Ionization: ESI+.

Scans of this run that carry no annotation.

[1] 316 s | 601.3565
133.070 38
168.105 30
177.115 57
227.126 41
399.233 32
413.256 31
415.228 41
565.338 52
599.303 53
599.351 100

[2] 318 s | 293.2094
83.084 9
137.097 12
174.071 10
201.081 10
215.073 8
221.120 8
248.157 10
253.221 7
291.138 8
293.209 100

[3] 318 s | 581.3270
89.059 15
133.082 9
173.119 12
177.109 11
183.093 8
267.154 8
578.317 12
578.345 13
579.343 40
581.330 100

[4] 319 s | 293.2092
109.099 6
112.086 6
119.085 7
137.090 5
241.160 5
242.067 6
275.206 6
277.091 7
277.216 15
293.210 100

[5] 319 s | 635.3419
89.059 7
175.135 6
227.126 7
249.109 13
317.211 13
409.225 8
447.234 8
633.346 13
633.415 10
635.345 100

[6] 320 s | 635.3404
87.045 6
89.061 10
133.085 10
173.115 7
249.111 9
447.235 7
447.268 6
633.361 25
633.409 14
635.342 100

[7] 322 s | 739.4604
133.085 15
189.112 14
242.164 15
254.290 14
304.190 13
363.207 19
723.417 18
737.418 43
737.498 36
739.456 100

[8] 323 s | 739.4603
131.071 12
133.083 13
184.071 12
189.103 12
203.126 10
736.422 22
736.471 13
737.429 44
737.509 58
739.457 100

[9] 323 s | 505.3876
199.146 9
225.096 27
257.156 9
349.204 10
350.317 100
351.319 42
502.313 13
503.293 26
503.334 43
505.383 89

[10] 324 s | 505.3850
133.106 12
225.098 40
350.317 100
351.319 22
489.364 9
503.241 10
503.259 10
503.308 40
503.333 38
505.386 83

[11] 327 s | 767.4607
89.059 4
133.085 3
177.109 4
319.223 3
437.210 4
511.341 4
579.350 9
765.396 8
765.433 13
767.464 100

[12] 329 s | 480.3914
199.166 19
200.102 23
240.270 8
281.289 11
337.273 12
350.317 67
351.322 13
478.376 9
478.408 21
480.394 100

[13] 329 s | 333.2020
84.087 9
111.050 9
133.106 9
142.999 9
173.125 11
174.987 9
211.123 9
301.186 13
323.713 10
333.206 100

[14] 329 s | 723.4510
89.060 8
133.085 24
184.070 12
491.296 9
521.332 8
720.443 10
721.373 16
721.391 15
721.445 23
723.441 100

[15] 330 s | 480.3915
133.088 6
199.171 15
200.097 8
281.297 7
350.316 44
351.321 12
478.281 6
478.326 6
478.415 21
480.392 100

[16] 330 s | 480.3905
200.099 12
240.267 10
281.297 6
350.312 25
351.319 11
477.281 7
477.311 6
478.284 8
478.409 32
480.392 100

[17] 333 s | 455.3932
157.099 37
161.134 13
174.122 15
197.134 14
282.279 57
283.283 23
437.178 15
453.325 13
453.361 14
455.396 100

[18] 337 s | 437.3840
119.089 2
157.096 18
158.091 2
200.143 2
324.216 2
325.323 4
435.268 3
435.317 5
435.376 10
437.386 100

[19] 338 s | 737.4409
121.102 11
135.120 10
191.114 14
351.217 9
413.214 9
417.213 12
577.326 10
734.429 16
735.415 42
737.444 100

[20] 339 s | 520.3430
125.002 7
184.073 100
207.063 11
209.109 7
221.138 7
261.073 10
517.312 19
517.385 13
518.316 14
520.340 59

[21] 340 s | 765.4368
115.078 8
133.084 5
153.127 5
181.081 6
187.092 8
577.329 7
761.434 9
762.450 7
763.422 19
765.436 100

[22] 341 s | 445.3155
121.103 4
145.099 3
346.885 4
401.168 13
402.170 3
419.179 10
420.185 3
442.195 6
443.300 4
445.315 100

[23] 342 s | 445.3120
133.087 4
383.158 6
401.169 6
419.173 10
420.177 6
427.323 4
437.181 5
442.215 5
443.312 4
445.312 100

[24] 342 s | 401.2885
277.223 3
282.279 93
283.285 18
284.273 3
295.701 3
307.153 4
399.261 5
399.296 2
399.323 4
401.289 100

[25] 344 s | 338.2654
91.057 21
100.119 22
133.077 23
174.069 22
177.161 35
197.059 24
245.129 23
269.255 21
319.202 40
338.261 100

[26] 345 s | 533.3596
275.103 8
328.177 8
333.194 10
371.235 8
415.292 11
419.178 9
493.273 8
530.415 8
531.296 17
531.363 100

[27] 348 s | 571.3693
173.114 55
177.110 89
189.162 58
197.120 51
227.126 55
313.275 98
385.196 50
399.238 100
555.297 69
569.359 55

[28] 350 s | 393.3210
113.097 4
131.082 4
135.115 6
138.997 4
170.082 4
263.078 4
281.293 4
349.294 12
377.301 5
393.322 100

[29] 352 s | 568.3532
133.087 10
177.114 11
307.263 31
308.264 13
523.390 9
565.304 25
566.305 8
566.360 9
566.403 17
568.351 100

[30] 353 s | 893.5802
307.262 1
325.319 3
543.330 2
779.465 2
854.595 2
889.621 4
890.548 1
890.643 2
891.569 2
893.578 100

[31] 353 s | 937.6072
184.078 1
307.260 3
308.263 2
325.318 3
823.498 2
898.605 1
933.665 2
935.512 4
935.580 2
937.606 100

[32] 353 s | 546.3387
133.085 12
227.126 5
307.266 25
308.273 7
415.228 6
489.323 5
526.342 8
543.324 11
544.322 7
546.338 100

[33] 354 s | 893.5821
307.265 2
308.265 1
325.322 2
779.479 2
889.626 4
890.453 1
890.520 1
890.632 3
891.504 1
893.581 100

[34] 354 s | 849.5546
307.269 2
308.265 2
325.323 5
326.318 2
735.446 2
845.513 2
846.614 2
847.470 2
847.510 2
849.554 100

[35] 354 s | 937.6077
307.259 2
325.317 1
326.323 1
539.356 1
823.494 1
933.519 1
933.660 3
934.512 1
935.647 1
937.607 100

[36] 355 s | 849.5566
308.263 2
325.321 6
326.322 1
551.311 1
845.494 1
845.610 2
846.486 1
846.605 1
847.505 3
849.553 100

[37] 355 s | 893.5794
296.232 1
325.322 5
710.448 1
779.478 2
889.619 2
890.543 2
890.626 4
891.496 1
891.544 2
893.581 100

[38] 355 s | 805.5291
307.273 1
308.264 1
325.318 5
691.419 3
767.535 1
801.582 2
802.463 2
803.426 3
803.469 2
805.529 100

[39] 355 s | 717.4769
221.147 3
279.229 3
337.198 3
460.280 3
603.376 6
714.442 5
714.536 3
715.383 3
715.477 6
717.475 100

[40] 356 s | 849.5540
133.089 1
307.263 2
325.322 5
735.443 1
845.603 4
846.510 2
847.463 2
847.504 3
847.536 2
849.556 100

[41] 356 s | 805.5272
298.165 2
308.267 2
325.315 2
433.191 2
507.293 2
691.439 4
801.510 2
801.598 3
803.473 2
805.529 100

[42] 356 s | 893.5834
307.253 2
317.161 1
325.322 3
421.228 1
667.356 2
779.468 1
889.629 3
890.482 1
891.545 1
893.581 100

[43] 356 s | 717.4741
89.061 5
177.112 3
217.129 3
246.224 3
319.195 3
325.317 3
714.436 7
715.365 3
715.429 8
717.475 100

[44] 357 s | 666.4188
89.058 10
133.085 10
177.113 13
249.150 5
307.267 6
316.227 4
663.419 9
663.941 19
664.440 13
666.417 100

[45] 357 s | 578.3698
85.100 4
89.059 9
133.088 5
166.094 3
221.146 5
567.367 4
575.357 7
575.878 6
576.384 11
578.362 100

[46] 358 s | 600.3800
89.059 9
133.084 11
199.126 4
221.138 5
265.162 5
589.380 6
597.364 7
597.903 15
598.396 8
600.378 100

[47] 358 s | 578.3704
85.101 4
89.058 6
133.084 5
155.100 9
177.111 12
567.376 5
575.348 8
575.878 11
576.375 6
578.364 100

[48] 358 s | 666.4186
89.059 8
124.081 6
133.085 13
177.113 7
199.119 3
633.411 3
663.414 6
663.939 17
664.436 12
666.418 100

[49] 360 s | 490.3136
89.058 15
102.071 9
124.080 7
133.086 13
177.113 20
199.127 9
487.301 16
487.792 8
488.287 5
490.310 100

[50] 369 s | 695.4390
89.060 6
133.085 9
177.112 6
221.137 4
265.165 4
684.946 5
692.432 4
692.955 16
693.474 68
695.436 100

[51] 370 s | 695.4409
89.060 5
133.085 10
177.111 7
265.168 4
684.447 4
684.952 5
692.430 3
692.962 18
693.470 42
695.437 100

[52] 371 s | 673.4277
89.059 6
133.085 9
177.111 8
221.138 6
243.152 4
662.431 4
670.416 5
670.947 20
671.446 21
673.425 100

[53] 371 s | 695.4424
89.060 4
133.085 7
177.112 7
199.128 4
221.138 6
243.152 3
692.427 3
692.958 21
693.469 33
695.438 100

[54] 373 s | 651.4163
85.101 2
89.059 4
133.087 4
177.111 6
199.127 4
221.138 4
648.399 4
648.930 15
649.441 16
651.412 100

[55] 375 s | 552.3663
85.100 17
89.060 44
133.085 49
177.112 30
188.103 15
210.116 17
232.124 13
419.229 12
461.266 14
552.360 100

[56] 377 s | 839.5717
133.082 1
184.076 1
241.142 1
259.154 1
394.317 1
835.609 2
836.624 1
837.562 4
839.571 100

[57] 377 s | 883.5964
89.059 1
371.328 1
393.304 1
879.565 1
879.644 1
880.540 1
880.643 1
881.535 1
881.585 3
883.596 100

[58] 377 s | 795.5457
184.075 1
774.559 1
791.453 1
791.592 2
792.541 1
792.612 1
793.423 1
793.532 7
795.544 100

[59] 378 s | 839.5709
259.151 1
835.616 2
836.515 1
836.619 1
837.547 3
839.570 100

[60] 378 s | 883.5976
879.654 2
880.665 1
881.584 2
883.597 100

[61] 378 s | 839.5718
835.616 2
836.616 1
837.556 2
839.570 100

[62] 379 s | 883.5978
133.088 1
879.636 1
880.657 2
881.573 1
881.659 1
883.597 100

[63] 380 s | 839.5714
835.622 1
836.559 1
836.621 2
837.556 2
837.627 1
839.571 100

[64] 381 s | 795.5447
791.592 2
792.599 1
793.511 1
795.544 100

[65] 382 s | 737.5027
737.503 100

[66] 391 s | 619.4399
540.006 1
619.440 100

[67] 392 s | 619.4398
540.006 1
619.439 100

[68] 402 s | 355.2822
309.326 4
353.352 89
355.282 100

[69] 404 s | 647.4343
255.230 4
270.321 3
357.206 2
407.255 2
585.421 2
644.408 3
644.490 3
645.404 3
645.468 3
647.435 100

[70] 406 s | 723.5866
353.351 3
355.282 100
356.285 22
357.289 3
391.296 3
721.505 13

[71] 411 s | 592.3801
133.093 5
281.285 4
411.365 6
581.397 5
589.429 53
589.898 8
590.324 4
590.428 24
590.525 5
592.379 100

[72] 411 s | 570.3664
89.060 8
133.083 3
155.103 3
177.112 5
188.103 4
210.117 3
239.152 3
553.427 4
567.355 3
570.366 100

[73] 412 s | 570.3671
89.061 7
133.084 6
553.434 4
559.878 4
567.362 7
567.884 4
568.362 5
568.400 5
568.453 4
570.365 100

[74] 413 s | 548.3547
89.059 5
133.084 2
177.108 3
188.099 4
537.356 2
545.403 25
545.858 3
546.366 10
546.404 14
548.353 100

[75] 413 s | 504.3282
89.058 4
124.081 2
133.084 5
166.094 2
177.112 4
493.330 2
501.337 8
501.375 15
502.378 6
504.327 100

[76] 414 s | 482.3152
89.059 9
131.078 3
133.085 6
177.112 4
210.114 3
479.319 3
479.349 2
479.811 3
480.328 4
482.313 100

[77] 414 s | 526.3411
89.060 5
177.110 4
310.310 9
355.344 4
371.365 5
515.347 3
523.342 6
523.857 3
524.387 4
526.340 100

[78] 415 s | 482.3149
89.059 4
133.087 3
155.097 2
177.112 4
373.212 2
471.322 2
479.304 5
479.345 4
479.808 4
482.314 100

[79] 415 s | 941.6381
309.188 1
395.356 1
613.355 1
615.418 1
937.692 2
938.611 1
938.695 2
939.532 1
939.587 2
941.638 100

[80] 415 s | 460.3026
85.102 3
89.059 8
133.086 10
155.098 5
177.111 6
457.290 3
457.352 8
457.794 7
458.358 5
460.300 100

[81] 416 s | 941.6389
261.182 1
661.397 1
937.525 1
937.685 3
938.636 1
938.687 2
939.141 1
939.542 2
939.643 2
941.638 100

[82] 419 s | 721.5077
184.073 1
718.565 1
719.441 2
721.507 100

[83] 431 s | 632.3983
89.059 11
166.089 6
177.114 7
254.143 6
624.736 5
628.912 6
629.396 7
630.409 19
630.737 18
632.393 100

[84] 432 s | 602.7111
89.058 5
166.094 4
177.111 7
188.106 4
210.115 6
599.407 4
600.431 4
600.703 5
601.038 7
602.708 100

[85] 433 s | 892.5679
89.058 3
133.085 2
144.077 3
221.137 2
283.265 6
547.348 3
889.559 4
890.089 9
890.588 16
892.566 100

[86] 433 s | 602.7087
89.059 7
133.087 6
144.074 8
177.111 7
210.124 4
289.160 4
595.719 10
600.708 4
601.058 5
602.709 100

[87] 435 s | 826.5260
89.059 2
133.085 2
177.111 2
283.263 5
309.194 2
313.309 1
823.535 3
824.046 16
824.550 17
826.526 100

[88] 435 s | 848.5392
89.061 4
133.088 5
144.075 3
177.111 3
283.260 9
284.267 3
815.535 2
846.059 13
846.563 14
848.540 100

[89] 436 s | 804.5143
89.060 3
133.084 4
177.114 2
243.151 2
283.265 5
794.030 2
801.513 2
802.038 16
802.539 16
804.515 100

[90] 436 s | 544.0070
89.059 12
133.085 7
144.079 4
166.090 6
177.112 5
254.145 3
541.409 3
542.003 4
542.335 5
544.005 100

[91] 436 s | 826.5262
89.058 2
133.085 5
166.090 1
283.262 6
377.216 2
823.527 3
823.570 6
824.049 13
824.557 12
826.525 100

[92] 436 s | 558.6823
89.061 5
133.085 8
166.087 5
177.111 5
188.102 3
210.114 5
366.269 3
555.387 4
556.680 5
558.681 100

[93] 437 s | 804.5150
89.059 4
133.083 3
177.110 3
184.074 4
283.264 5
284.264 2
801.484 2
802.036 11
802.538 13
804.512 100

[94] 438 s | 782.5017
89.060 3
133.085 2
177.114 2
283.262 5
419.324 4
779.495 3
779.550 4
780.024 12
780.527 10
782.502 100

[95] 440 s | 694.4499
89.060 4
133.085 4
177.111 3
199.125 2
283.263 5
683.454 3
691.499 2
691.971 13
692.474 9
694.447 100

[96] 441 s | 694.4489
89.059 2
133.085 3
177.113 3
199.125 2
221.138 2
283.262 4
683.457 2
691.971 13
692.471 11
694.448 100

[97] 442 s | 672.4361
89.060 2
133.087 4
177.110 3
283.262 5
661.439 1
661.939 1
669.956 10
670.457 8
670.512 2
672.434 100

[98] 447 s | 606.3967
89.059 3
133.085 5
177.113 3
595.403 2
595.905 2
603.382 1
603.438 2
603.917 4
604.421 6
606.393 100

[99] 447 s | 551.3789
89.060 91
133.085 100
166.091 48
188.101 65
210.117 78
232.128 87
254.143 55
377.215 56
439.249 33
548.346 47

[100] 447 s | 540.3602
89.060 8
133.085 5
155.098 3
177.112 8
199.126 4
221.138 3
283.263 5
529.363 3
538.461 5
540.356 100
